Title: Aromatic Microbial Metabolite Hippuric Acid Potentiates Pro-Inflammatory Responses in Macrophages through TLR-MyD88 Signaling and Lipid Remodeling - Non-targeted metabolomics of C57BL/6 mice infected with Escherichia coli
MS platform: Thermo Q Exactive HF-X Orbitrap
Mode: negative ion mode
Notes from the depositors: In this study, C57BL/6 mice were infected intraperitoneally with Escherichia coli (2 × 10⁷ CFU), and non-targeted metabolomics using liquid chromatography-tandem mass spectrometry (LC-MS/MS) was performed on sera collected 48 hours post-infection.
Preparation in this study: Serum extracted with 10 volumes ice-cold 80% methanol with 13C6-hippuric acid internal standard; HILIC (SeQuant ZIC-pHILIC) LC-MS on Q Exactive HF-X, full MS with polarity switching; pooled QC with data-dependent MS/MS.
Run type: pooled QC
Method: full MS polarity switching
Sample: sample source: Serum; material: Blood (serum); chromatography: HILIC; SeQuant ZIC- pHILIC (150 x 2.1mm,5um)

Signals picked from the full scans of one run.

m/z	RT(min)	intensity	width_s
302.9030	16.08	5.6e5	16
162.9764	16.08	4.6e5	16
315.4017	16.08	4.2e5	16
82.9740	16.08	4.2e5	11
462.8689	16.08	3.9e5	15
447.3479	16.08	3.5e5	16
680.7704	16.08	3.5e5	12
485.8539	16.08	3.3e5	12
162.9537	16.08	2.9e5	22
334.9219	16.08	2.9e5	20
760.7538	16.08	2.9e5	12
100.0016	16.08	2.7e5	16
84.9907	16.08	2.6e5	17
294.9447	16.08	2.5e5	19
164.9780	16.08	2.1e5	15
334.9454	16.08	2.1e5	17
655.2907	16.08	2.0e5	12
401.3698	16.10	3.2e6	12
446.8461	16.10	2.6e6	25
521.8234	16.10	1.2e6	16
246.9425	16.10	1.2e6	17
420.8648	16.10	9.9e5	12
73.7275	16.10	8.4e5	17
732.0935	16.10	8.2e5	10
711.7581	16.10	6.2e5	16
146.9796	16.10	6.1e5	25
454.3522	16.10	5.9e5	6
686.2780	16.10	5.7e5	13
167.9914	16.10	4.8e5	17
802.7377	16.10	4.7e5	12
661.4505	16.10	4.2e5	9
162.9670	16.10	4.2e5	18
772.7456	16.10	4.2e5	11
719.0969	16.10	3.8e5	9
749.4137	16.10	3.7e5	20
274.9263	16.10	3.6e5	15
764.7401	16.10	3.4e5	13
270.9426	16.10	3.0e5	18
87.0087	16.10	2.9e5	4
100.9773	16.10	2.6e5	22
100.9828	16.10	2.6e5	19
180.9263	16.10	2.5e5	11
267.9033	16.10	2.0e5	18
453.8506	16.12	3.4e6	13
364.8776	16.12	2.9e6	22
378.8862	16.12	2.0e6	16
190.9436	16.12	1.7e6	19
580.3130	16.12	9.1e5	11
83.7258	16.12	8.3e5	17
844.7230	16.12	8.1e5	11
303.9090	16.12	6.3e5	11
683.7754	16.12	5.9e5	8
590.8156	16.12	5.6e5	15
256.9269	16.12	5.4e5	11
908.7072	16.12	4.7e5	13
86.9725	16.12	4.6e5	15
601.8061	16.12	4.3e5	15
427.3514	16.12	4.3e5	17
568.8338	16.12	4.3e5	12
110.2175	16.12	2.8e5	15
402.8836	16.12	2.7e5	9
864.7192	16.12	2.5e5	16
749.7627	16.12	2.3e5	10
163.9941	16.12	2.2e5	19
126.7107	16.12	2.1e5	9
373.8676	16.13	3.4e6	19
356.9043	16.13	2.9e6	17
526.8292	16.13	2.2e6	15
930.6921	16.13	2.0e6	13
295.4053	16.13	1.9e6	15
791.7410	16.13	1.5e6	13
654.7893	16.13	1.2e6	13
188.9343	16.13	1.1e6	15
100.2181	16.13	1.1e6	15
83.7250	16.13	1.0e6	16
73.7268	16.13	1.0e6	17
666.2818	16.13	1.0e6	11
280.9211	16.13	9.9e5	29
442.8653	16.13	8.8e5	13
100.2192	16.13	8.8e5	16
652.7903	16.13	8.5e5	11
754.0842	16.13	6.1e5	19
68.0901	16.13	4.0e5	15
91.9716	16.13	3.8e5	15
792.2424	16.13	3.7e5	9
188.9610	16.13	3.7e5	19
122.9785	16.13	3.5e5	16
67.2325	16.13	3.3e5	19
110.2163	16.13	3.2e5	15
701.0967	16.13	3.0e5	13
276.9112	16.13	2.9e5	11
310.9352	16.13	2.8e5	16
303.9029	16.13	2.5e5	19
188.9196	16.13	2.1e5	16
442.8531	16.13	2.0e5	11
348.3877	16.15	4.0e6	15
632.7939	16.15	3.5e6	13
393.8639	16.15	3.4e6	17
189.9427	16.15	3.1e6	19
202.9527	16.15	2.1e6	17
771.7448	16.15	1.9e6	16
334.8845	16.15	9.7e5	15
552.8109	16.15	9.1e5	22
122.9649	16.15	9.1e5	15
719.2640	16.15	7.0e5	9
166.9536	16.15	6.9e5	7
605.7934	16.15	6.9e5	25
389.8774	16.15	6.7e5	11
877.7094	16.15	6.7e5	16
190.9550	16.15	6.0e5	17
166.9615	16.15	4.5e5	11
188.9329	16.15	4.1e5	15
736.0830	16.15	4.1e5	4
67.2320	16.15	3.9e5	17
86.9733	16.15	3.3e5	16
732.4284	16.15	3.3e5	7
394.3654	16.15	3.2e5	17
825.2288	16.15	3.1e5	15
68.0906	16.15	2.9e5	13
122.9565	16.15	2.7e5	20
126.7097	16.15	2.2e5	15
204.9133	16.17	3.8e6	4
324.8850	16.17	2.7e6	25
228.9576	16.17	1.5e6	19
250.9399	16.17	1.3e6	19
162.9633	16.17	1.0e6	20
560.3166	16.17	8.9e5	13
168.9616	16.17	7.6e5	18
294.9120	16.17	5.5e5	16
374.3695	16.17	4.8e5	13
162.9431	16.17	4.4e5	18
273.9254	16.17	4.4e5	16
185.9761	16.17	3.5e5	19
843.3838	16.17	2.8e5	6
162.9776	16.19	4.0e5	18
362.8915	16.19	3.4e5	15
162.9723	16.19	2.5e5	11
534.8160	16.19	2.2e5	9
100.9875	16.21	6.3e5	7
454.8332	16.21	4.3e5	10
408.8551	16.23	3.6e6	9
375.8692	16.23	2.5e6	9
182.9313	16.23	2.5e6	4
236.9313	16.23	1.9e6	30
628.7716	16.23	9.8e5	11
587.7987	16.23	9.5e5	9
562.7993	16.23	8.5e5	9
673.7667	16.23	8.0e5	7
640.7812	16.23	6.8e5	9
693.7634	16.23	6.6e5	8
434.8368	16.23	4.6e5	15
409.3568	16.23	4.5e5	10
356.3746	16.23	4.2e5	8
746.7457	16.23	3.8e5	4
779.7312	16.23	3.7e5	10
246.9299	16.23	3.6e5	8
351.8737	16.23	2.7e5	9
236.9187	16.23	2.5e5	43
458.8325	16.23	2.3e5	8
355.8730	16.25	3.4e6	9
456.8348	16.25	2.8e6	10
522.8067	16.25	1.7e6	11
620.7843	16.25	8.1e5	9
567.8019	16.25	6.3e5	8
726.7499	16.25	6.3e5	7
461.8375	16.25	6.2e5	9
302.8907	16.25	5.6e5	9
500.8246	16.25	4.8e5	9
100.9836	16.25	4.2e5	10
140.9656	16.25	3.1e5	36
487.8190	16.25	3.0e5	10
328.8882	16.25	2.4e5	12
799.7287	16.25	2.4e5	4
724.0876	16.25	2.1e5	8
734.7364	16.26	5.2e5	9
840.7013	16.26	4.4e5	7
381.8546	16.26	3.8e5	12
681.7531	16.26	3.4e5	6
529.8103	16.26	2.7e5	7
646.7661	16.26	2.0e5	6
352.8684	16.28	4.7e5	11
284.8984	16.28	4.6e5	12
595.7858	16.28	4.3e5	8
575.7890	16.28	2.3e5	6
394.8599	16.28	2.2e5	8
701.7502	16.28	2.2e5	6
288.8957	16.30	1.0e6	10
78.9590	16.30	9.6e5	6
383.8563	16.30	5.5e5	7
446.8233	16.30	5.2e5	8
401.8508	16.30	4.6e5	12
372.8780	16.30	3.8e5	9
266.9139	16.30	3.6e5	12
750.7095	16.30	2.4e5	6
603.7730	16.30	2.3e5	4
856.6746	16.30	2.2e5	6
574.7699	16.30	2.2e5	6
486.8162	16.30	2.1e5	10
86.9747	16.32	2.2e6	22
472.8087	16.32	9.0e5	8
363.8600	16.32	8.9e5	8
340.8588	16.32	6.3e5	9
222.9239	16.32	5.1e5	11
380.8515	16.32	4.4e5	12
644.7454	16.32	3.6e5	8
552.7880	16.32	3.3e5	9
477.8114	16.32	2.8e5	4
180.9322	16.32	2.6e5	9
495.8061	16.32	2.2e5	6
636.7583	16.32	2.2e5	8
462.8202	16.32	2.2e5	8
314.8796	16.32	2.2e5	10
656.7547	16.32	2.1e5	4
326.8517	16.34	3.0e6	9
432.8160	16.34	2.2e6	7
366.8441	16.34	2.0e6	9
274.8872	16.34	1.2e6	9
161.9575	16.34	9.8e5	12
156.9519	16.34	9.2e5	9
424.8291	16.34	6.4e5	7
538.7807	16.34	6.1e5	8
371.8469	16.34	4.0e5	6
442.8237	16.34	3.6e5	7
409.8377	16.34	3.4e5	6
578.7734	16.34	3.0e5	7
434.8140	16.34	3.0e5	7
660.7197	16.34	2.4e5	5
516.7984	16.34	2.3e5	8
503.7932	16.34	2.1e5	6
591.7630	16.34	2.0e5	6
200.9420	16.36	1.5e6	12
244.9317	16.36	5.0e5	11
304.8696	16.36	4.6e5	11
488.7828	16.36	3.8e5	8
554.7546	16.36	2.9e5	8
462.7977	16.36	2.5e5	8
417.8251	16.36	2.4e5	5
391.8432	16.36	2.3e5	10
568.7619	16.36	2.2e5	6
450.8110	16.36	2.1e5	6
519.7672	16.36	2.1e5	3
260.8798	16.38	3.6e6	11
91.0221	16.38	1.7e6	11
154.9154	16.38	1.3e6	6
78.9591	16.38	1.0e6	7
448.7901	16.38	9.0e5	8
296.8950	16.38	3.6e5	19
396.8254	16.38	3.0e5	10
440.8032	16.38	2.4e5	8
86.9747	16.40	2.2e6	22
234.8946	16.40	1.1e6	17
382.8182	16.40	8.8e5	9
252.9053	16.40	2.3e5	16
194.9081	16.40	2.3e5	12
282.8878	16.40	2.2e5	14
570.7289	16.40	2.1e5	8
72.9697	16.42	3.7e6	8
198.9053	16.42	2.3e6	7
118.9576	16.42	1.6e6	11
342.8256	16.42	1.3e6	11
356.8331	16.42	3.0e5	24
344.8238	16.42	2.6e5	12
504.7569	16.42	2.3e5	9
464.7639	16.43	5.6e5	10
290.8612	16.43	5.6e5	22
74.9678	16.43	2.5e5	17
478.7715	16.43	2.0e5	22
154.9155	16.45	2.0e6	10
276.8538	16.45	1.5e6	14
398.7922	16.45	6.1e5	13
174.9521	16.45	2.6e5	15
520.7310	16.45	2.3e5	8
95.9857	16.47	3.0e6	17
198.9054	16.47	2.5e6	8
260.9058	16.47	7.8e5	11
480.7381	16.47	4.8e5	11
312.8691	16.47	4.3e5	15
320.8436	16.47	4.1e5	16
119.0016	16.47	3.7e5	16
278.8519	16.47	3.3e5	11
177.9314	16.47	3.2e5	11
97.9838	16.47	2.2e5	17
236.8613	16.49	3.3e6	11
358.7997	16.49	8.6e5	13
414.7662	16.49	4.5e5	11
216.9159	16.49	3.6e5	13
141.9736	16.49	3.3e5	16
360.7978	16.49	2.7e5	13
250.8686	16.51	6.8e5	16
214.9109	16.51	4.1e5	20
336.8178	16.51	3.8e5	11
374.7736	16.51	3.4e5	10
183.9654	16.51	2.8e5	16
156.9136	16.51	2.5e5	13
428.7734	16.51	2.4e5	15
93.0346	16.53	2.6e6	17
91.0221	16.53	1.8e6	11
292.8279	16.53	5.3e5	11
496.7123	16.53	3.3e5	9
306.8351	16.53	2.9e5	14
350.8249	16.53	2.3e5	13
388.7810	16.53	2.2e5	11
510.7193	16.53	2.1e5	10
334.8509	16.53	2.0e5	22
372.8069	16.55	3.4e5	16
84.0091	16.57	3.6e6	10
118.9577	16.59	1.5e6	10
412.7996	16.59	2.5e5	22
494.7455	16.59	2.2e5	16
486.7708	16.62	2.4e5	11
426.8327	16.64	2.3e5	14
116.9286	16.66	1.5e6	9
78.9591	16.66	9.6e5	8
448.8148	16.66	4.2e5	11
87.0452	16.68	6.1e5	5
388.8769	16.68	2.8e5	19
470.7968	16.68	2.5e5	10
274.8872	16.70	5.8e5	14
94.9903	16.70	5.1e5	10
432.8408	16.72	6.0e5	16
410.8588	16.72	5.8e5	17
454.8230	16.72	2.8e5	14
340.8589	16.72	2.2e5	11
78.9591	16.76	1.1e6	6
608.8059	16.78	2.4e5	17
586.8237	16.78	2.0e5	38
93.0346	16.80	2.5e6	8
116.9285	16.80	2.0e6	6
115.0764	16.80	9.6e5	21
162.9601	16.80	2.5e5	27
101.0608	16.81	1.0e6	17
191.0198	16.83	2.1e6	6
236.9313	16.83	4.0e5	49
416.8669	16.85	7.7e5	35
174.9523	16.85	4.7e5	17
614.8134	16.85	2.2e5	32
194.9059	16.87	2.0e6	15
258.9132	16.87	6.4e5	31
143.1077	16.89	1.4e6	15
78.9591	16.89	1.1e6	9
218.9207	16.89	7.9e5	44
84.0091	16.91	3.4e6	8
438.8489	16.93	2.6e5	26
93.0346	16.95	2.7e6	22
138.0196	16.95	2.3e6	19
116.9285	16.95	2.2e6	15
214.9368	16.95	1.1e6	35
115.0764	16.95	1.0e6	16
592.8314	16.95	3.9e5	51
84.0091	16.97	3.9e6	10
191.0198	16.97	2.6e6	21
194.9059	16.97	2.4e6	25
394.8847	16.97	1.4e6	65
166.0543	16.97	8.5e5	59
87.0451	16.97	6.9e5	22
219.1755	16.99	2.7e6	43
91.0221	16.99	1.7e6	25
78.9590	16.99	1.1e6	5
143.1077	17.00	1.5e6	6
157.1234	17.08	1.1e6	43
234.9236	17.10	2.1e6	42
143.1077	17.12	1.5e6	15
78.9591	17.12	1.2e6	14
570.8493	17.12	7.1e5	83
89.0244	17.12	5.0e5	11
84.0091	17.18	3.8e6	14
93.0346	17.18	2.6e6	15
191.0198	17.18	2.4e6	11
372.9028	17.18	2.2e6	133
91.0221	17.18	1.8e6	14
96.9697	17.18	9.6e5	25
138.0197	17.19	2.3e6	7
234.9360	17.19	9.9e5	43
94.9928	17.21	6.0e5	14
87.0451	17.23	6.6e5	18
143.1077	17.31	1.4e6	8
174.9603	17.35	3.3e5	79
191.0198	17.37	2.3e6	13
219.1755	17.38	2.6e6	11
86.9747	17.38	2.0e6	41
78.9591	17.38	1.3e6	25
138.0197	17.42	2.4e6	13
312.9011	17.42	2.1e5	131
84.0091	17.48	3.4e6	13
116.9285	17.48	2.2e6	15
234.9236	17.50	2.1e6	15
115.0764	17.54	1.0e6	33
94.9928	17.54	7.4e5	13
84.0091	17.55	3.5e6	5
219.1755	17.55	2.7e6	15
86.9747	17.57	2.1e6	16
143.1077	17.57	1.6e6	10
96.9697	17.57	9.6e5	75
138.0197	17.59	2.4e6	15
101.0608	17.59	1.0e6	10
176.9608	17.59	8.2e5	75
191.0198	17.61	2.3e6	10
214.9368	17.61	1.3e6	39
174.9525	17.61	5.6e5	30
196.9387	17.63	3.7e6	48
